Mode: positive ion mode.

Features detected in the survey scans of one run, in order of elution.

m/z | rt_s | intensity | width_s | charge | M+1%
445.821 | 636 | 4.8e3 | 2 | - | -
364.257 | 636 | 4.8e3 | 2 | - | -
349.820 | 636 | 4.5e3 | 1 | - | -
522.353 | 636 | 4.4e3 | 2 | - | -
802.678 | 636 | 4.4e3 | 2 | - | -
401.874 | 636 | 4.3e3 | 2 | - | -
433.808 | 636 | 4.3e3 | 8 | - | -
437.739 | 636 | 4.1e3 | 2 | - | -
316.912 | 636 | 3.9e3 | 3 | - | -
98.961 | 637 | 4.3e4 | 3 | - | -
403.753 | 637 | 3.6e4 | 2 | 2 | 46
744.594 | 637 | 2.4e4 | 2 | 1 | 49
100.957 | 637 | 1.6e4 | 3 | - | -
143.982 | 637 | 1.4e4 | 2 | - | -
242.913 | 637 | 1.3e4 | 4 | - | -
603.534 | 637 | 1.3e4 | 3 | 1 | 43
394.748 | 637 | 1.2e4 | 2 | 2 | 39
408.768 | 637 | 1.1e4 | 2 | - | -
611.538 | 637 | 1.0e4 | 2 | 1 | 42
577.520 | 637 | 9.6e3 | 3 | 1 | 36
477.763 | 637 | 9.1e3 | 2 | - | -
265.900 | 637 | 6.6e3 | 8 | - | -
173.929 | 637 | 4.8e3 | 2 | - | -
463.261 | 637 | 4.6e3 | 2 | - | -
370.352 | 637 | 4.5e3 | 5 | - | -
575.506 | 637 | 4.4e3 | 3 | - | -
339.287 | 637 | 4.2e3 | 3 | - | -
625.517 | 637 | 4.1e3 | 3 | - | -
601.521 | 637 | 4.1e3 | 3 | - | -
247.894 | 637 | 2.4e4 | 3 | - | -
407.757 | 637 | 1.9e4 | 2 | 2 | 45
248.900 | 637 | 1.6e4 | 14 | - | -
167.985 | 637 | 9.5e3 | 4 | - | -
299.890 | 637 | 9.3e3 | 3 | - | -
289.888 | 637 | 9.3e3 | 3 | - | -
420.765 | 637 | 9.2e3 | 2 | 2 | 52
142.983 | 637 | 8.7e3 | 1 | - | -
421.770 | 637 | 7.7e3 | 2 | 2 | 42
472.737 | 637 | 7.2e3 | 3 | 2 | 86
485.746 | 637 | 5.9e3 | 2 | - | -
337.181 | 637 | 5.1e3 | 2 | - | -
411.733 | 637 | 4.8e3 | 2 | - | -
599.503 | 637 | 4.6e3 | 3 | - | -
417.846 | 637 | 4.5e3 | 4 | - | -
335.167 | 637 | 4.1e3 | 2 | - | -
163.990 | 637 | 3.8e4 | 3 | - | -
165.986 | 637 | 3.3e4 | 4 | - | -
231.898 | 637 | 6.6e3 | 4 | - | -
434.305 | 637 | 4.3e3 | 3 | 2 | 61
379.253 | 637 | 4.2e3 | 2 | - | -
287.888 | 638 | 5.4e4 | 5 | - | -
369.350 | 638 | 1.7e4 | 4 | 1 | 31
124.957 | 638 | 1.4e4 | 5 | - | -
246.861 | 638 | 9.7e3 | 4 | - | -
303.885 | 638 | 9.6e3 | 7 | - | -
135.992 | 638 | 5.7e3 | 4 | - | -
108.962 | 638 | 5.7e3 | 6 | - | -
243.922 | 638 | 5.1e3 | 19 | - | -
263.888 | 638 | 4.1e3 | 3 | - | -
241.884 | 638 | 2.7e4 | 3 | - | -
90.507 | 638 | 2.2e4 | 5 | - | -
138.994 | 638 | 2.0e4 | 4 | - | -
261.891 | 638 | 1.2e4 | 5 | - | -
254.915 | 638 | 6.8e3 | 3 | - | -
213.887 | 638 | 4.1e3 | 3 | - | -
97.968 | 638 | 3.7e4 | 2 | - | -
131.929 | 638 | 3.5e4 | 3 | - | -
174.954 | 638 | 2.7e4 | 3 | - | -
142.976 | 638 | 2.2e4 | 10 | - | -
133.927 | 638 | 1.2e4 | 3 | - | -
91.505 | 638 | 9.0e3 | 5 | - | -
225.911 | 638 | 8.7e3 | 3 | - | -
99.513 | 638 | 7.5e3 | 6 | - | -
279.859 | 638 | 6.6e3 | 3 | - | -
90.008 | 638 | 6.5e3 | 8 | - | -
186.956 | 638 | 6.2e3 | 6 | - | -
155.974 | 638 | 6.0e3 | 7 | - | -
294.865 | 638 | 5.5e3 | 4 | - | -
486.822 | 638 | 4.9e3 | 6 | - | -
296.860 | 638 | 4.1e3 | 3 | - | -
169.977 | 639 | 5.2e4 | 14 | 1 | 6
276.895 | 639 | 2.1e4 | 18 | - | -
68.994 | 639 | 1.4e4 | 8 | - | -
98.512 | 639 | 1.3e4 | 12 | - | -
363.788 | 639 | 6.0e3 | 17 | - | -
156.986 | 639 | 5.3e3 | 6 | - | -
258.887 | 639 | 2.9e4 | 12 | - | -
111.983 | 639 | 2.4e4 | 12 | - | -
81.521 | 639 | 1.8e4 | 8 | - | -
115.978 | 639 | 1.2e4 | 10 | - | -
125.082 | 639 | 9.5e3 | 7 | - | -
278.894 | 639 | 8.3e3 | 7 | - | -
136.463 | 639 | 6.0e3 | 7 | - | -
297.869 | 639 | 5.1e3 | 2 | - | -
127.458 | 639 | 4.0e3 | 6 | - | -
195.992 | 639 | 3.9e3 | 9 | - | -
127.967 | 639 | 8.7e3 | 4 | - | -
61.008 | 639 | 5.6e3 | 9 | - | -
275.888 | 640 | 1.6e4 | 8 | - | -
149.956 | 640 | 6.8e3 | 7 | - | -
